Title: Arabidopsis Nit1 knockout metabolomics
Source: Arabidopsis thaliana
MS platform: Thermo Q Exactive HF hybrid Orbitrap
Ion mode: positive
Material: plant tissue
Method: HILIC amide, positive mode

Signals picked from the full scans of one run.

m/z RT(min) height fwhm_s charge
309.166 9.94 3.4e6 5 1
295.151 9.95 6.5e6 4 1
378.225 9.96 2.3e6 3 2
102.055 9.96 2.5e6 2 -
100.076 9.97 6.9e6 5 -
102.055 9.97 3.7e6 3 -
536.183 9.97 2.4e6 3 1
390.080 9.97 1.5e6 2 1
61.040 9.98 2.1e6 16 -
414.125 9.98 1.9e6 2 1
444.135 9.99 2.4e6 2 1
513.205 9.99 1.7e6 2 1
248.077 9.99 1.6e6 4 1
455.151 9.99 1.6e6 3 1
76.037 10.01 9.0e6 2 -
76.037 10.01 5.3e6 2 -
185.092 10.01 2.3e6 2 -
177.087 10.01 2.0e6 3 -
370.702 10.01 1.8e6 3 2
76.036 10.02 7.3e6 3 -
471.146 10.02 6.8e6 2 1
480.899 10.02 5.5e6 2 3
261.037 10.02 1.9e6 4 -
216.645 10.02 1.8e6 2 -
720.846 10.02 1.6e6 2 2
424.087 10.02 2.3e6 2 -
326.120 10.03 6.4e6 2 1
72.081 10.03 3.4e6 1 1
147.163 10.03 3.0e6 1 -
218.187 10.03 2.6e6 2 -
455.235 10.03 2.5e6 2 1
261.192 10.03 1.8e6 2 -
301.224 10.03 1.4e6 2 -
72.081 10.04 9.5e6 2 1
147.163 10.04 7.7e6 2 -
214.140 10.04 3.4e6 2 1
84.081 10.05 2.5e6 2 -
94.545 10.05 1.4e6 2 1
100.076 10.06 6.7e6 5 -
123.040 10.06 5.4e6 2 -
192.062 10.06 5.3e6 4 1
83.037 10.06 2.1e6 2 -
427.096 10.06 2.0e6 2 -
309.975 10.06 1.9e6 3 -
170.046 10.06 1.7e6 4 -
152.033 10.06 1.3e6 3 -
129.020 10.06 1.1e7 4 -
355.981 10.06 5.9e6 3 -
152.039 10.06 5.9e6 4 -
337.970 10.06 4.4e6 3 -
95.044 10.06 3.6e6 3 -
423.955 10.06 3.1e6 3 -
356.982 10.06 2.6e6 3 -
171.044 10.06 2.3e6 4 -
378.996 10.06 2.2e6 3 -
357.978 10.06 2.2e6 3 1
94.546 10.06 2.2e6 3 -
425.953 10.06 2.0e6 3 1
182.963 10.06 1.8e6 3 -
286.959 10.06 1.8e6 3 -
424.957 10.06 1.7e6 3 -
218.984 10.06 1.6e6 4 -
114.004 10.06 1.4e6 4 -
498.933 10.06 1.3e6 2 1
268.948 10.06 1.3e6 3 -
91.543 10.07 4.5e6 3 -
402.963 10.07 3.0e6 3 -
73.532 10.07 2.6e6 3 -
200.973 10.07 2.0e6 3 -
339.967 10.07 2.0e6 3 1
338.971 10.07 1.8e6 3 -
384.953 10.07 1.7e6 3 -
68.982 10.07 1.5e6 4 -
151.028 10.07 1.3e6 3 -
244.024 10.08 5.2e6 4 1
83.536 10.08 5.2e6 3 -
82.014 10.08 3.8e6 4 -
368.940 10.08 3.4e6 3 1
293.962 10.08 3.1e6 3 1
275.951 10.08 1.6e6 3 1
151.029 10.08 1.5e6 3 -
403.965 10.08 1.5e6 3 -
404.961 10.08 1.3e6 3 1
71.029 10.08 1.3e6 4 -
86.993 10.08 1.3e6 4 -
179.981 10.08 5.2e6 3 1
589.033 10.08 4.9e6 2 1
584.090 10.08 3.8e6 2 1
83.038 10.08 3.7e6 3 -
276.965 10.08 3.6e6 3 1
161.971 10.08 2.9e6 3 1
151.040 10.08 2.3e6 4 -
83.039 10.08 2.1e6 2 -
294.975 10.08 1.2e6 2 -
405.010 10.09 7.9e6 2 1
422.037 10.09 2.0e6 2 -
329.053 10.10 4.3e6 2 2
330.052 10.10 1.7e6 2 2
378.037 10.10 1.4e6 2 -
635.130 10.10 5.2e6 2 1
147.076 10.10 4.6e6 3 -
319.067 10.10 3.5e6 2 2
102.055 10.10 2.7e6 4 -
263.088 10.10 2.3e6 2 -
196.064 10.10 1.6e6 3 -
308.081 10.11 6.1e6 2 2
156.077 10.11 4.1e6 3 1
466.204 10.11 1.6e6 2 1
218.187 10.11 1.3e6 3 -
164.074 10.11 1.3e6 11 -
275.208 10.12 2.0e6 3 -
100.076 10.12 6.6e6 4 -
291.076 10.12 1.5e6 3 -
278.573 10.13 2.7e6 2 2
112.112 10.14 1.1e7 8 -
72.081 10.14 4.8e6 5 -
278.208 10.14 3.2e6 6 1
556.139 10.14 1.6e6 2 1
808.547 10.14 1.5e6 3 2
808.672 10.14 1.3e6 3 -
744.084 10.15 2.0e6 3 1
718.932 10.15 1.7e6 3 -
718.709 10.15 1.5e6 2 -
234.182 10.17 7.3e6 4 1
123.055 10.17 3.8e6 2 -
388.110 10.17 1.3e6 2 2
102.055 10.20 2.7e6 3 -
128.019 10.21 8.3e6 6 -
536.183 10.22 2.7e6 2 1
100.076 10.23 7.2e6 8 -
84.045 10.26 2.8e6 5 -
118.065 10.27 1.6e6 5 -
160.181 10.28 9.9e6 7 -
72.081 10.28 7.0e6 6 -
88.076 10.28 6.2e6 6 -
147.163 10.29 6.3e6 10 1
296.971 10.29 5.6e6 3 -
185.024 10.29 4.9e6 5 -
385.902 10.29 3.2e6 3 -
130.142 10.29 3.0e6 6 -
102.034 10.29 2.2e6 4 -
208.040 10.29 2.2e6 4 -
111.039 10.29 2.1e6 4 -
302.019 10.29 2.1e6 2 -
239.967 10.29 1.9e6 6 1
84.081 10.29 1.8e6 9 -
230.118 10.29 1.5e6 4 -
257.978 10.29 1.4e6 6 -
97.992 10.29 1.3e6 3 -
280.993 10.29 1.3e6 5 -
171.006 10.29 1.3e6 4 -
90.526 10.30 4.5e6 2 -
99.531 10.30 4.3e6 3 -
129.979 10.30 2.5e6 5 -
362.887 10.30 2.1e6 3 -
232.928 10.30 8.0e6 3 -
273.955 10.30 7.2e6 3 -
79.018 10.30 2.8e6 3 -
344.876 10.30 2.5e6 3 -
102.970 10.30 2.2e6 6 -
88.953 10.30 1.8e6 5 -
88.023 10.30 1.6e6 2 -
70.013 10.30 1.4e6 2 -
250.939 10.30 1.3e6 2 -
131.129 10.32 2.9e6 39 -
146.198 10.33 1.3e6 6 -
130.050 10.37 3.6e6 4 -
88.076 10.39 6.3e6 2 -
84.045 10.39 2.7e6 3 -
146.160 10.40 2.0e6 3 -
61.040 10.42 2.3e6 14 -
203.223 10.43 4.9e6 12 -
130.142 10.43 1.7e6 13 -
112.112 10.44 7.1e6 6 -
84.960 10.45 1.0e7 2 -
88.076 10.46 6.9e6 3 -
130.050 10.47 3.6e6 5 -
102.055 10.48 2.8e6 7 -
88.076 10.50 6.3e6 2 -
151.035 10.50 4.5e6 10 -
72.081 10.50 3.1e6 3 -
118.065 10.50 1.7e6 17 1
130.050 10.52 3.6e6 2 -
100.076 10.52 7.6e6 4 -
112.112 10.54 6.4e6 4 -
123.055 10.54 2.9e6 7 -
118.086 10.54 2.7e6 4 -
102.055 10.55 2.6e6 2 -
61.040 10.55 2.0e6 8 -
84.960 10.55 5.4e6 3 -
102.055 10.58 2.6e6 2 -
88.076 10.59 7.0e6 12 -
112.112 10.59 5.2e6 4 -
84.045 10.59 3.0e6 26 -
72.081 10.60 3.3e6 7 -
123.055 10.60 2.6e6 4 -
132.048 10.60 1.9e6 86 -
146.159 10.60 1.8e6 12 -
146.160 10.61 1.9e6 5 -
118.065 10.61 1.8e6 4 -
84.960 10.63 4.4e6 2 -
175.119 10.66 7.4e6 45 1
118.086 10.66 3.1e6 7 -
123.055 10.66 3.0e6 3 -
116.071 10.66 1.7e6 17 -
112.112 10.67 5.8e6 9 -
61.040 10.67 2.5e6 7 -
84.960 10.69 3.8e6 6 -
118.087 10.70 2.6e6 5 -
72.081 10.73 2.5e6 4 -
88.076 10.76 6.9e6 4 -
123.055 10.76 2.5e6 12 -
72.081 10.77 2.7e6 3 -
118.087 10.78 2.9e6 2 -
102.055 10.80 1.9e6 2 -
88.076 10.80 7.0e6 6 -
102.055 10.85 3.2e6 9 -
61.040 10.85 2.6e6 3 -
74.097 10.85 1.4e6 4 -
72.081 10.89 3.1e6 9 -
84.960 10.90 2.1e6 3 -
74.060 10.90 1.8e6 30 -
112.112 10.91 4.5e6 11 -
118.087 10.92 3.0e6 2 -
74.097 10.92 1.4e6 6 -
88.076 10.95 7.5e6 6 -
130.050 10.95 4.4e6 34 -
102.055 10.95 2.8e6 16 1
72.081 10.95 2.4e6 4 1
61.040 10.95 2.3e6 8 -
156.077 10.95 1.4e6 47 -
116.071 10.96 1.6e6 18 -
125.986 10.98 4.5e6 6 -
72.081 11.00 1.8e6 3 -
61.040 11.01 2.1e6 5 -
88.076 11.05 7.1e6 4 -
61.040 11.08 2.3e6 3 -
72.081 11.08 2.0e6 7 -
123.055 11.09 2.0e6 9 -
118.065 11.09 1.7e6 8 -
116.071 11.09 1.3e6 9 -
84.045 11.11 2.4e6 3 -
74.060 11.11 1.6e6 3 -
118.086 11.14 3.5e6 14 -
147.076 11.14 2.5e6 60 -
112.112 11.14 2.3e6 4 -
74.097 11.14 1.4e6 11 -
177.087 11.15 4.4e6 33 -
130.050 11.15 4.4e6 154 -
123.055 11.19 1.9e6 9 -
74.097 11.19 1.4e6 4 -
88.076 11.20 8.3e6 13 -
118.065 11.21 1.6e6 4 1
61.040 11.23 2.4e6 8 -
74.060 11.23 1.7e6 11 -
158.027 11.29 6.2e6 120 -
129.139 11.31 3.8e6 5 -
125.986 11.31 2.4e6 10 -
61.040 11.32 2.7e6 6 -
88.076 11.34 8.2e6 2 -
118.065 11.34 1.6e6 6 -
118.086 11.36 3.6e6 7 1
84.045 11.36 3.1e6 13 -
102.055 11.36 2.5e6 33 -
123.055 11.36 1.9e6 5 -
116.071 11.36 1.3e6 11 -
129.139 11.37 3.2e6 5 -
61.040 11.39 2.4e6 3 -
125.986 11.40 2.0e6 4 -
88.076 11.41 8.1e6 4 -
123.055 11.41 1.9e6 5 -
61.040 11.45 2.3e6 3 1
129.139 11.45 1.9e6 2 -
125.986 11.47 1.7e6 3 -
118.086 11.52 3.9e6 13 -
61.040 11.52 2.7e6 2 -
74.097 11.52 1.6e6 6 -
191.122 11.52 1.3e6 24 -
84.045 11.54 3.1e6 9 -
61.040 11.54 2.9e6 10 -
88.076 11.55 8.9e6 31 -
74.060 11.55 1.8e6 7 1
132.048 11.58 1.7e6 30 -
118.086 11.63 3.4e6 7 -
141.001 11.65 2.2e6 142 -
147.077 11.66 1.6e6 19 -
61.040 11.69 2.9e6 4 -
84.045 11.69 2.7e6 5 -
74.097 11.69 1.6e6 9 -
118.086 11.72 3.3e6 5 -
74.060 11.72 1.5e6 3 -
125.986 11.72 1.4e6 18 -
84.045 11.73 2.6e6 3 -
123.055 11.73 1.7e6 6 -
61.040 11.76 2.5e6 2 -
118.086 11.77 3.5e6 2 -
118.065 11.77 1.7e6 16 -
129.139 11.77 1.4e6 6 -
203.223 11.78 3.8e6 41 1
84.045 11.78 2.6e6 34 -
102.055 11.78 2.1e6 6 -
61.040 11.79 2.6e6 2 -
118.086 11.81 3.3e6 5 -
61.040 11.82 2.5e6 4 -
163.133 11.84 2.4e6 150 -
102.055 11.84 2.0e6 5 -
74.097 11.84 1.3e6 3 -
118.065 11.86 1.4e6 4 -
61.040 11.89 2.5e6 2 -
74.097 11.89 1.6e6 7 -
61.040 11.91 2.7e6 4 -
102.055 11.91 1.9e6 10 -
118.086 11.92 3.2e6 6 -
118.065 11.92 1.6e6 4 -
123.055 11.92 1.4e6 4 -
74.060 11.92 1.4e6 4 -
88.076 11.95 7.5e6 15 -
118.065 11.96 1.7e6 6 -
74.097 11.98 1.5e6 2 -
146.081 11.98 1.3e6 6 -
132.048 11.99 1.4e6 16 -
123.055 11.99 1.4e6 4 -
61.040 12.01 2.4e6 2 -
74.097 12.02 1.4e6 3 -
118.086 12.02 3.2e6 4 -
61.040 12.03 2.5e6 3 -
118.086 12.10 3.2e6 10 -
74.097 12.12 1.4e6 2 -
61.040 12.13 2.5e6 3 1
118.065 12.16 1.6e6 13 -
74.097 12.19 1.3e6 2 -
118.065 12.22 1.8e6 4 -
61.040 12.23 2.5e6 2 -
88.076 12.24 7.3e6 24 -
118.086 12.24 3.1e6 5 -
102.055 12.24 1.8e6 9 -
74.060 12.24 1.3e6 3 -
61.040 12.28 2.4e6 3 -
118.086 12.31 3.2e6 6 -
84.045 12.35 1.8e6 4 -
61.040 12.36 2.4e6 5 -
74.097 12.36 1.4e6 5 -
118.065 12.37 1.7e6 10 -
84.045 12.38 2.3e6 4 -
146.165 12.44 8.7e6 9 -
118.086 12.47 2.8e6 2 -
61.040 12.47 2.3e6 8 -
74.097 12.49 1.3e6 2 -
118.086 12.50 3.0e6 6 -
118.065 12.52 1.7e6 6 1
146.081 12.52 1.7e6 33 1
74.060 12.52 1.4e6 12 -
74.097 12.52 1.4e6 6 -
84.045 12.54 2.5e6 12 -
102.055 12.54 1.8e6 14 -
116.071 12.54 1.4e6 12 -
163.133 12.57 2.4e6 52 -
88.076 12.59 6.2e6 2 -
118.086 12.59 2.6e6 6 -
88.076 12.64 6.4e6 3 -
61.040 12.64 2.3e6 6 -
146.081 12.65 1.7e6 6 -
118.065 12.65 1.7e6 2 -
263.088 12.65 1.6e6 57 -
74.097 12.65 1.3e6 6 -
118.065 12.66 1.9e6 17 -
100.076 12.67 8.2e6 128 -
88.076 12.69 6.5e6 3 -
147.077 12.69 3.5e6 33 -
84.045 12.69 2.5e6 3 -
146.081 12.72 1.3e6 3 -
88.076 12.73 6.1e6 5 -
118.086 12.73 2.8e6 18 -
102.055 12.73 1.4e6 10 -
146.081 12.76 1.6e6 5 -
146.165 12.82 3.4e6 11 -
84.045 12.83 2.1e6 6 -
88.076 12.84 5.7e6 24 -
146.081 12.84 1.4e6 5 -
141.001 12.88 2.0e6 44 -
146.081 12.92 1.3e6 2 -
84.045 12.93 2.0e6 2 -
118.066 12.95 1.7e6 3 -
146.081 12.96 1.3e6 6 -
61.040 12.96 2.1e6 12 -
146.081 13.05 1.5e6 2 -
146.165 13.06 3.0e6 19 -
118.065 13.08 1.9e6 27 -
146.081 13.08 1.3e6 17 1
61.040 13.09 2.1e6 5 -
84.045 13.10 2.2e6 4 -
84.045 13.13 1.8e6 3 -
100.076 13.14 8.1e6 10 -
118.086 13.16 2.0e6 4 -
74.097 13.20 1.3e6 5 -
61.040 13.22 2.1e6 6 -
88.076 13.26 5.2e6 13 -
118.086 13.26 1.9e6 4 -
163.133 13.32 2.3e6 44 -
84.045 13.35 2.1e6 10 -
